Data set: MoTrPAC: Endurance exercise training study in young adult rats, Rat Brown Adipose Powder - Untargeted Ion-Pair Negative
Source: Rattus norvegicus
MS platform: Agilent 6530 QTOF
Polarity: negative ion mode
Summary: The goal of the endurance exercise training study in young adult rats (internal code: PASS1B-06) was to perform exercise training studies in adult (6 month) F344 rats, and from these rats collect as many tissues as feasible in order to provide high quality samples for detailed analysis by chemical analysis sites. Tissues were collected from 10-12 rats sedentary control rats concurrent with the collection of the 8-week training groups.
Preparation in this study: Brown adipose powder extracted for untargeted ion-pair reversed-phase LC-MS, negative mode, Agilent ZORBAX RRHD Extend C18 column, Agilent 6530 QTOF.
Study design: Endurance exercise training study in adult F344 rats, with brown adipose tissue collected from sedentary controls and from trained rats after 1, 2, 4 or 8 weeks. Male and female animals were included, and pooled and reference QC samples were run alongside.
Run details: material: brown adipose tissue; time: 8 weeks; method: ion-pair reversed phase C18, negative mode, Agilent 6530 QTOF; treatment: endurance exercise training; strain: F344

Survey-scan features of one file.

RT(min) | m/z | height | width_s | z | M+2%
5.69 | 85.030 | 2.6e3 | 6 | - | -
5.70 | 496.026 | 1.1e4 | 7 | 1 | 39
5.70 | 112.988 | 9.2e3 | 6 | - | -
5.70 | 525.044 | 5.0e3 | 5 | 1 | -
5.70 | 593.031 | 4.9e3 | 6 | 1 | -
5.70 | 575.019 | 4.3e3 | 6 | - | -
5.70 | 135.030 | 3.8e3 | 11 | - | -
5.70 | 669.015 | 3.6e3 | 6 | - | -
5.70 | 593.949 | 3.2e3 | 10 | - | -
5.70 | 365.036 | 3.1e3 | 4 | - | -
5.70 | 308.988 | 3.0e3 | 8 | - | -
5.70 | 330.999 | 3.0e3 | 9 | - | -
5.70 | 175.024 | 3.0e3 | 7 | - | -
5.70 | 552.980 | 2.9e3 | 7 | - | -
5.70 | 509.031 | 2.8e3 | 5 | - | -
5.70 | 270.978 | 2.5e3 | 8 | - | -
5.70 | 444.993 | 2.5e3 | 5 | - | -
5.70 | 521.960 | 2.5e3 | 8 | - | -
5.70 | 481.030 | 2.5e3 | 7 | - | -
5.70 | 413.003 | 2.4e3 | 8 | - | -
5.72 | 380.030 | 9.9e3 | 6 | - | -
5.72 | 141.017 | 8.7e3 | 12 | - | -
5.72 | 132.924 | 8.7e3 | 13 | 1 | -
5.72 | 689.015 | 5.7e3 | 6 | 1 | -
5.72 | 589.106 | 5.6e3 | 6 | - | -
5.72 | 475.010 | 5.5e3 | 7 | 1 | -
5.72 | 521.045 | 5.4e3 | 7 | - | -
5.72 | 349.013 | 5.2e3 | 6 | - | -
5.72 | 366.015 | 4.6e3 | 5 | - | -
5.72 | 312.095 | 4.5e3 | 5 | - | -
5.72 | 111.009 | 4.1e3 | 6 | - | -
5.72 | 397.032 | 3.8e3 | 7 | - | -
5.72 | 668.101 | 3.1e3 | 4 | - | -
5.72 | 591.102 | 2.7e3 | 5 | - | -
5.72 | 782.095 | 2.5e3 | 4 | - | -
5.72 | 509.966 | 2.5e3 | 8 | - | -
5.72 | 557.005 | 2.4e3 | 8 | - | -
5.72 | 597.032 | 2.4e3 | 7 | - | -
5.72 | 516.006 | 2.4e3 | 4 | - | -
5.72 | 424.078 | 2.2e3 | 5 | - | -
5.72 | 202.929 | 2.2e3 | 12 | - | -
5.72 | 578.028 | 2.2e3 | 6 | - | -
5.73 | 302.066 | 8.8e3 | 5 | - | -
5.73 | 399.028 | 6.3e3 | 7 | - | -
5.73 | 481.951 | 4.8e3 | 11 | - | -
5.73 | 100.934 | 4.7e3 | 16 | - | -
5.73 | 464.033 | 3.8e3 | 8 | - | -
5.73 | 434.988 | 3.3e3 | 10 | - | -
5.73 | 304.064 | 2.8e3 | 6 | - | -
5.73 | 462.031 | 2.6e3 | 6 | - | -
5.73 | 479.953 | 2.5e3 | 7 | - | -
5.73 | 352.981 | 2.4e3 | 11 | - | -
5.75 | 554.985 | 3.0e3 | 9 | 1 | -
5.77 | 471.105 | 3.5e3 | 6 | - | -
5.78 | 455.994 | 2.1e3 | 8 | - | -
5.82 | 251.975 | 4.4e3 | 11 | - | -
5.83 | 365.920 | 5.8e3 | 9 | - | -
5.83 | 263.994 | 3.4e3 | 13 | - | -
5.87 | 130.945 | 1.0e4 | 20 | - | -
5.87 | 234.977 | 7.0e3 | 10 | - | -
5.87 | 367.916 | 2.8e3 | 10 | - | -
5.87 | 228.946 | 2.6e3 | 10 | - | -
5.87 | 61.990 | 2.5e3 | 6 | - | -
5.87 | 321.964 | 2.4e3 | 10 | - | -
5.88 | 308.100 | 8.4e3 | 6 | 1 | -
5.88 | 102.977 | 7.6e3 | 7 | - | -
5.88 | 119.036 | 3.1e3 | 6 | - | -
5.88 | 529.112 | 2.4e3 | 4 | - | -
5.88 | 500.127 | 2.3e3 | 4 | - | -
5.90 | 327.047 | 3.6e3 | 4 | - | -
5.93 | 447.960 | 1.1e4 | 3 | 1 | -
5.93 | 196.895 | 4.0e3 | 10 | 1 | -
5.93 | 401.058 | 4.0e3 | 5 | 1 | -
5.93 | 406.077 | 3.3e3 | 4 | - | -
5.93 | 463.959 | 2.9e3 | 3 | - | -
5.93 | 343.021 | 2.8e3 | 6 | - | -
5.93 | 383.048 | 2.5e3 | 10 | - | -
5.93 | 462.980 | 2.4e3 | 3 | - | -
5.93 | 429.058 | 2.3e3 | 4 | - | -
5.95 | 298.025 | 1.2e4 | 4 | 1 | -
5.95 | 147.031 | 1.1e4 | 6 | - | -
5.95 | 582.068 | 1.1e4 | 5 | - | -
5.95 | 888.631 | 9.3e3 | 3 | - | -
5.95 | 209.031 | 9.2e3 | 5 | - | -
5.95 | 129.020 | 8.2e3 | 6 | - | -
5.95 | 680.045 | 6.9e3 | 5 | 1 | -
5.95 | 759.724 | 6.3e3 | 4 | 1 | -
5.95 | 790.654 | 6.1e3 | 4 | - | -
5.95 | 1039.932 | 5.8e3 | 3 | - | -
5.95 | 87.010 | 5.8e3 | 6 | - | -
5.95 | 966.001 | 5.4e3 | 4 | - | -
5.95 | 316.035 | 4.6e3 | 4 | - | -
5.95 | 1079.943 | 4.6e3 | 4 | - | -
5.95 | 958.974 | 2.6e3 | 14 | - | -
5.95 | 163.026 | 2.1e3 | 4 | - | -
5.97 | 544.798 | 4.4e3 | 5 | - | -
5.97 | 288.998 | 3.6e3 | 5 | - | -
5.97 | 57.036 | 2.9e3 | 6 | - | -
5.97 | 642.773 | 2.8e3 | 5 | - | -
5.97 | 586.854 | 2.7e3 | 4 | - | -
5.97 | 276.862 | 2.4e3 | 5 | - | -
5.98 | 428.848 | 8.2e3 | 8 | - | -
5.98 | 488.878 | 7.6e3 | 5 | - | -
5.98 | 618.162 | 7.2e3 | 4 | - | -
5.98 | 446.820 | 6.1e3 | 6 | - | -
5.98 | 716.138 | 4.9e3 | 4 | - | -
5.98 | 510.860 | 4.1e3 | 5 | - | -
5.98 | 101.025 | 4.0e3 | 5 | - | -
5.98 | 860.708 | 3.9e3 | 5 | - | -
5.98 | 800.003 | 3.7e3 | 7 | - | -
5.98 | 198.919 | 3.3e3 | 8 | - | -
5.98 | 836.097 | 3.2e3 | 5 | - | -
5.98 | 448.816 | 2.8e3 | 6 | - | -
5.98 | 384.253 | 2.7e3 | 4 | - | -
5.98 | 934.073 | 2.3e3 | 4 | - | -
5.98 | 546.794 | 2.2e3 | 6 | - | -
6.00 | 744.760 | 1.2e4 | 7 | - | -
6.00 | 630.818 | 1.1e4 | 7 | - | -
6.00 | 842.736 | 7.1e3 | 6 | - | -
6.00 | 762.733 | 5.1e3 | 6 | - | -
6.00 | 728.795 | 4.5e3 | 5 | - | -
6.00 | 664.755 | 3.8e3 | 4 | - | -
6.00 | 882.691 | 3.7e3 | 6 | - | -
6.00 | 764.729 | 3.4e3 | 4 | - | -
6.00 | 322.827 | 3.0e3 | 4 | - | -
6.00 | 330.873 | 2.5e3 | 10 | - | -
6.02 | 646.784 | 6.0e3 | 8 | - | -
6.02 | 611.144 | 5.2e3 | 19 | 1 | -
6.02 | 962.695 | 3.2e3 | 6 | - | -
6.02 | 848.753 | 3.1e3 | 6 | - | -
6.02 | 388.066 | 2.5e3 | 5 | - | -
6.02 | 956.678 | 2.3e3 | 8 | - | -
6.03 | 132.901 | 1.0e4 | 16 | - | -
6.03 | 456.011 | 9.1e3 | 16 | 1 | 88
6.03 | 864.719 | 6.4e3 | 5 | - | -
6.03 | 434.865 | 6.4e3 | 9 | - | -
6.03 | 750.777 | 6.0e3 | 6 | - | -
6.03 | 652.800 | 5.6e3 | 7 | - | -
6.03 | 336.887 | 4.0e3 | 8 | - | -
6.03 | 766.742 | 3.9e3 | 6 | - | -
6.03 | 548.808 | 3.6e3 | 9 | - | -
6.03 | 984.677 | 2.1e3 | 4 | - | -
6.03 | 886.700 | 2.1e3 | 6 | - | -
6.05 | 137.892 | 7.0e3 | 14 | - | -
6.05 | 99.926 | 3.6e3 | 16 | - | -
6.05 | 554.823 | 2.8e3 | 7 | - | -
6.05 | 450.831 | 2.7e3 | 8 | - | -
6.05 | 668.766 | 2.2e3 | 5 | - | -
6.07 | 403.944 | 2.1e3 | 15 | - | -
6.08 | 399.949 | 1.1e4 | 15 | 1 | 69
6.10 | 138.891 | 2.1e3 | 12 | - | -
6.13 | 72.944 | 8.2e3 | 18 | - | -
6.13 | 153.869 | 5.0e3 | 18 | - | -
6.15 | 70.947 | 1.0e4 | 18 | - | -
6.15 | 270.797 | 2.5e3 | 16 | - | -
6.17 | 155.866 | 3.5e3 | 16 | - | -
6.18 | 436.944 | 4.2e3 | 16 | 1 | 64
6.30 | 59.015 | 3.3e3 | 6 | - | -
6.30 | 116.929 | 3.1e3 | 5 | - | -
6.32 | 217.003 | 6.6e3 | 5 | - | -
6.32 | 316.981 | 2.6e3 | 5 | - | -
6.33 | 519.052 | 6.3e3 | 7 | 1 | 7
6.33 | 439.096 | 2.5e3 | 5 | 1 | -
6.33 | 378.982 | 2.2e3 | 10 | - | -
6.35 | 371.036 | 5.7e3 | 4 | - | -
6.35 | 541.034 | 2.3e3 | 7 | - | -
6.38 | 1010.026 | 9.6e3 | 7 | 1 | -
6.38 | 477.032 | 2.3e3 | 7 | - | -
6.42 | 370.223 | 2.4e3 | 8 | 1 | -
6.43 | 425.066 | 5.6e3 | 5 | - | -
6.43 | 128.036 | 4.9e3 | 7 | - | -
6.43 | 531.061 | 4.8e3 | 8 | 1 | -
6.43 | 406.317 | 3.9e3 | 9 | 1 | -
6.43 | 310.044 | 3.1e3 | 7 | - | -
6.45 | 277.024 | 1.1e4 | 7 | 1 | -
6.45 | 389.038 | 8.6e3 | 6 | 1 | -
6.45 | 346.990 | 6.0e3 | 6 | - | -
6.45 | 426.994 | 4.7e3 | 6 | - | -
6.45 | 325.008 | 3.8e3 | 8 | - | -
6.45 | 471.040 | 3.3e3 | 5 | - | -
6.45 | 437.022 | 3.2e3 | 8 | - | -
6.45 | 395.054 | 2.7e3 | 7 | - | -
6.45 | 135.895 | 2.3e3 | 6 | - | -
6.45 | 204.048 | 2.2e3 | 6 | - | -
6.45 | 422.058 | 2.2e3 | 8 | - | -
6.47 | 359.027 | 8.9e3 | 5 | 1 | -
6.47 | 441.030 | 4.7e3 | 5 | - | -
6.47 | 501.050 | 3.9e3 | 6 | 1 | -
6.47 | 459.005 | 3.8e3 | 4 | - | -
6.47 | 336.963 | 3.3e3 | 7 | - | -
6.47 | 320.997 | 3.0e3 | 7 | - | -
6.47 | 208.983 | 2.9e3 | 9 | - | -
6.47 | 364.991 | 2.8e3 | 5 | - | -
6.47 | 240.049 | 2.7e3 | 6 | - | -
6.47 | 539.007 | 2.3e3 | 3 | - | -
6.48 | 247.014 | 1.1e4 | 9 | 1 | -
6.48 | 329.017 | 1.1e4 | 9 | - | -
6.48 | 411.019 | 5.1e3 | 12 | - | -
6.48 | 368.971 | 3.7e3 | 10 | - | -
6.48 | 314.981 | 3.5e3 | 7 | - | -
6.48 | 401.014 | 3.2e3 | 5 | - | -
6.48 | 450.975 | 3.0e3 | 11 | - | -
6.48 | 206.961 | 2.7e3 | 11 | - | -
6.48 | 483.020 | 2.4e3 | 9 | - | -
6.48 | 428.992 | 2.3e3 | 7 | - | -
6.48 | 365.044 | 2.3e3 | 6 | - | -
6.48 | 559.002 | 2.2e3 | 9 | - | -
6.50 | 171.027 | 6.5e3 | 12 | - | -
6.50 | 111.020 | 4.3e3 | 5 | - | -
6.50 | 371.004 | 3.9e3 | 9 | - | -
6.50 | 306.952 | 3.6e3 | 10 | - | -
6.50 | 453.007 | 3.5e3 | 7 | - | -
6.50 | 264.903 | 2.9e3 | 7 | - | -
6.50 | 335.033 | 2.6e3 | 10 | - | -
6.50 | 386.977 | 2.4e3 | 7 | - | -
6.50 | 223.021 | 2.4e3 | 13 | - | -
6.50 | 448.975 | 2.3e3 | 7 | - | -
6.50 | 180.921 | 2.3e3 | 9 | - | -
6.50 | 418.968 | 2.2e3 | 10 | - | -
6.52 | 341.023 | 6.9e3 | 12 | - | -
6.52 | 204.965 | 5.6e3 | 11 | - | -
6.52 | 287.052 | 4.9e3 | 6 | - | -
6.52 | 286.969 | 4.4e3 | 10 | - | -
6.52 | 400.975 | 3.2e3 | 15 | - | -
6.52 | 312.970 | 2.7e3 | 11 | - | -
6.53 | 229.012 | 8.7e3 | 6 | - | -
6.53 | 416.982 | 3.8e3 | 11 | - | -
6.53 | 311.015 | 3.7e3 | 7 | - | -
6.53 | 392.966 | 3.6e3 | 16 | - | -
6.53 | 348.972 | 3.4e3 | 6 | - | -
6.53 | 434.948 | 3.0e3 | 10 | - | -
6.55 | 422.999 | 8.6e3 | 14 | 1 | -
6.55 | 340.995 | 7.4e3 | 13 | - | -
6.55 | 398.981 | 7.0e3 | 14 | - | -
6.55 | 316.979 | 6.0e3 | 16 | - | -
6.55 | 387.024 | 4.0e3 | 12 | - | -
6.55 | 440.953 | 3.7e3 | 6 | - | -
6.55 | 388.957 | 3.3e3 | 12 | - | -
6.55 | 474.968 | 3.0e3 | 15 | - | -
6.55 | 236.947 | 2.8e3 | 11 | - | -
6.55 | 318.975 | 2.6e3 | 8 | - | -
6.55 | 526.959 | 2.3e3 | 10 | - | -
6.55 | 328.938 | 2.1e3 | 5 | - | -
6.57 | 276.941 | 6.5e3 | 13 | - | -
6.57 | 358.947 | 6.2e3 | 13 | - | -
6.57 | 498.984 | 3.9e3 | 11 | - | -
6.57 | 200.955 | 3.8e3 | 9 | - | -
6.57 | 408.988 | 3.2e3 | 9 | - | -
6.57 | 516.959 | 2.9e3 | 11 | - | -
6.57 | 556.971 | 2.1e3 | 9 | - | -
6.58 | 381.010 | 9.4e3 | 14 | 1 | -
6.58 | 385.002 | 5.6e3 | 8 | - | -
6.58 | 374.992 | 5.4e3 | 15 | - | -
6.58 | 377.055 | 4.0e3 | 6 | - | -
6.58 | 282.958 | 3.7e3 | 11 | - | -
6.58 | 445.010 | 3.4e3 | 5 | - | -
6.58 | 363.014 | 3.1e3 | 5 | - | -
6.58 | 176.988 | 2.7e3 | 14 | - | -
6.58 | 323.001 | 2.7e3 | 7 | - | -
6.58 | 378.978 | 2.5e3 | 15 | - | -
6.58 | 334.977 | 2.4e3 | 10 | - | -
6.58 | 495.059 | 2.3e3 | 6 | - | -
6.58 | 458.925 | 2.2e3 | 10 | - | -
6.60 | 364.968 | 5.3e3 | 5 | - | -
6.60 | 346.297 | 4.6e3 | 17 | - | -
6.60 | 480.984 | 4.5e3 | 13 | - | -
6.60 | 531.091 | 4.4e3 | 7 | - | -
6.60 | 287.024 | 4.0e3 | 6 | - | -
6.60 | 555.084 | 2.7e3 | 6 | - | -
6.60 | 1037.934 | 2.6e3 | 25 | - | -
6.60 | 442.963 | 2.3e3 | 7 | - | -
6.62 | 283.068 | 1.1e4 | 6 | - | -
6.62 | 146.983 | 5.0e3 | 14 | - | -
6.62 | 94.925 | 4.9e3 | 7 | - | -
6.62 | 382.993 | 3.1e3 | 9 | - | -
6.62 | 515.103 | 2.8e3 | 4 | - | -
6.62 | 547.057 | 2.6e3 | 6 | - | -
6.62 | 519.054 | 2.3e3 | 10 | - | -
6.63 | 429.154 | 8.0e3 | 5 | - | -
6.63 | 261.041 | 7.9e3 | 6 | - | -
6.63 | 59.015 | 7.8e3 | 16 | - | -
6.63 | 92.929 | 7.0e3 | 6 | - | -
6.63 | 323.041 | 6.3e3 | 6 | - | -
6.63 | 525.079 | 5.9e3 | 6 | - | -
6.63 | 407.172 | 5.6e3 | 4 | - | -
6.63 | 505.140 | 5.3e3 | 5 | - | -
6.63 | 379.044 | 5.3e3 | 8 | - | -
6.63 | 431.149 | 4.9e3 | 5 | 1 | -
6.63 | 315.096 | 4.8e3 | 6 | - | -
6.63 | 305.023 | 4.7e3 | 15 | - | -
6.63 | 399.026 | 4.3e3 | 6 | - | -
6.63 | 461.046 | 4.2e3 | 7 | - | -
6.63 | 225.064 | 3.8e3 | 6 | - | -
6.63 | 421.014 | 3.7e3 | 11 | - | -
6.63 | 307.068 | 3.6e3 | 6 | - | -
6.63 | 409.168 | 3.3e3 | 4 | - | -
6.63 | 115.921 | 3.2e3 | 15 | - | -
6.63 | 301.055 | 3.2e3 | 5 | - | -
6.63 | 391.081 | 3.1e3 | 5 | - | -
6.63 | 587.143 | 2.9e3 | 4 | - | -
6.63 | 116.051 | 2.7e3 | 6 | - | -
6.63 | 503.014 | 2.6e3 | 6 | - | -
6.63 | 537.081 | 2.5e3 | 5 | - | -
6.63 | 501.060 | 2.4e3 | 7 | - | -
6.63 | 369.083 | 2.4e3 | 5 | - | -
6.63 | 438.989 | 2.4e3 | 7 | - | -
6.63 | 114.934 | 2.3e3 | 6 | - | -
6.63 | 370.961 | 2.3e3 | 7 | - | -
6.63 | 218.006 | 2.3e3 | 15 | - | -
6.65 | 300.039 | 7.1e3 | 13 | - | -
6.65 | 367.088 | 5.3e3 | 6 | - | -
6.65 | 505.002 | 5.2e3 | 14 | - | -
6.65 | 132.924 | 5.2e3 | 14 | - | -
6.65 | 117.929 | 4.4e3 | 12 | - | -
6.65 | 449.091 | 4.3e3 | 6 | - | -
6.65 | 263.037 | 4.2e3 | 6 | - | -
6.65 | 100.934 | 4.1e3 | 14 | - | -
6.65 | 390.994 | 3.8e3 | 5 | - | -
6.65 | 99.926 | 3.4e3 | 14 | - | -
6.65 | 383.049 | 3.0e3 | 6 | - | -
6.65 | 456.995 | 2.8e3 | 13 | - | -
6.65 | 430.041 | 2.5e3 | 4 | - | -
6.65 | 567.067 | 2.5e3 | 6 | - | -
6.65 | 473.085 | 2.4e3 | 6 | - | -
6.65 | 545.086 | 2.3e3 | 5 | - | -
6.67 | 516.951 | 3.3e3 | 8 | - | -
6.67 | 348.981 | 3.1e3 | 4 | - | -
6.67 | 522.968 | 2.9e3 | 7 | - | -
6.67 | 310.203 | 2.2e3 | 16 | - | -
6.68 | 103.041 | 3.4e3 | 6 | - | -
6.68 | 438.997 | 3.3e3 | 6 | - | -
6.68 | 459.036 | 3.0e3 | 9 | - | -
6.68 | 453.012 | 2.4e3 | 7 | - | -
6.70 | 274.992 | 9.8e3 | 10 | - | -
6.70 | 421.069 | 9.7e3 | 4 | - | -
6.70 | 297.037 | 8.3e3 | 4 | - | -
6.70 | 356.996 | 8.0e3 | 3 | - | -
6.70 | 432.983 | 6.2e3 | 4 | - | -
6.70 | 290.966 | 6.2e3 | 5 | - | -
6.70 | 335.014 | 5.8e3 | 4 | - | -
6.70 | 514.985 | 3.9e3 | 8 | - | -
6.70 | 283.021 | 3.7e3 | 10 | - | -
6.70 | 310.925 | 2.8e3 | 4 | - | -
6.70 | 228.965 | 2.7e3 | 3 | - | -
6.70 | 566.956 | 2.3e3 | 4 | - | -
6.72 | 484.960 | 9.9e3 | 4 | - | -
6.72 | 656.974 | 6.5e3 | 10 | 1 | -
6.72 | 844.956 | 5.0e3 | 8 | - | -
6.72 | 367.006 | 4.9e3 | 8 | - | -
6.72 | 580.982 | 4.4e3 | 11 | - | -
6.72 | 850.971 | 4.2e3 | 9 | - | -
6.72 | 437.056 | 4.1e3 | 9 | - | -
6.72 | 408.967 | 4.0e3 | 6 | - | -
6.72 | 308.929 | 2.8e3 | 9 | - | -
6.72 | 1044.965 | 2.8e3 | 3 | - | -
6.72 | 560.949 | 2.7e3 | 11 | - | -
6.72 | 872.950 | 2.3e3 | 3 | - | -
6.72 | 561.000 | 2.2e3 | 7 | - | -
6.72 | 403.040 | 2.2e3 | 5 | - | -
6.73 | 268.977 | 1.1e4 | 10 | - | -
6.73 | 574.965 | 8.1e3 | 8 | - | -
6.73 | 431.036 | 8.0e3 | 7 | - | -
6.73 | 1022.985 | 6.0e3 | 8 | - | -
6.73 | 271.934 | 3.9e3 | 9 | - | -
6.73 | 625.032 | 3.4e3 | 8 | - | -
6.73 | 434.918 | 2.4e3 | 7 | - | -
6.73 | 991.042 | 2.3e3 | 5 | - | -
6.75 | 1112.987 | 1.1e4 | 7 | 1 | 23
6.75 | 634.992 | 1.0e4 | 8 | - | -
6.75 | 742.968 | 9.1e3 | 6 | 1 | 46
6.75 | 914.981 | 8.7e3 | 5 | 1 | 50
6.75 | 1108.978 | 8.5e3 | 5 | 1 | 64
6.75 | 470.901 | 7.2e3 | 7 | - | -
6.75 | 1016.969 | 6.0e3 | 8 | 1 | 19
6.75 | 822.972 | 5.1e3 | 7 | - | -
6.75 | 400.937 | 4.9e3 | 8 | - | -
6.75 | 468.902 | 4.8e3 | 6 | - | -
6.75 | 464.925 | 4.8e3 | 10 | - | -
6.75 | 380.976 | 4.6e3 | 6 | - | -
6.75 | 1188.986 | 4.2e3 | 5 | 1 | -
6.75 | 1194.997 | 3.7e3 | 6 | 1 | -
6.75 | 1083.986 | 3.5e3 | 4 | - | -
6.75 | 272.954 | 2.6e3 | 7 | - | -
6.75 | 668.930 | 2.5e3 | 7 | - | -
6.75 | 534.189 | 2.5e3 | 8 | - | -
6.75 | 1105.978 | 2.4e3 | 5 | 1 | -
6.75 | 639.915 | 2.2e3 | 4 | - | -
6.75 | 739.968 | 2.1e3 | 4 | 1 | -
6.77 | 828.989 | 8.3e3 | 8 | 1 | -
6.77 | 250.974 | 6.6e3 | 6 | - | -
6.77 | 420.923 | 5.6e3 | 9 | - | -
6.77 | 936.964 | 5.6e3 | 7 | 1 | 48
6.77 | 1130.958 | 5.3e3 | 6 | 1 | 50
6.77 | 1119.002 | 4.7e3 | 8 | 1 | -
6.77 | 650.959 | 4.6e3 | 8 | - | -
6.77 | 467.902 | 4.3e3 | 6 | - | -
6.77 | 178.885 | 4.1e3 | 9 | - | -
6.77 | 458.962 | 4.0e3 | 5 | - | -
6.77 | 1001.003 | 3.8e3 | 6 | - | -
6.77 | 666.059 | 3.3e3 | 7 | - | -
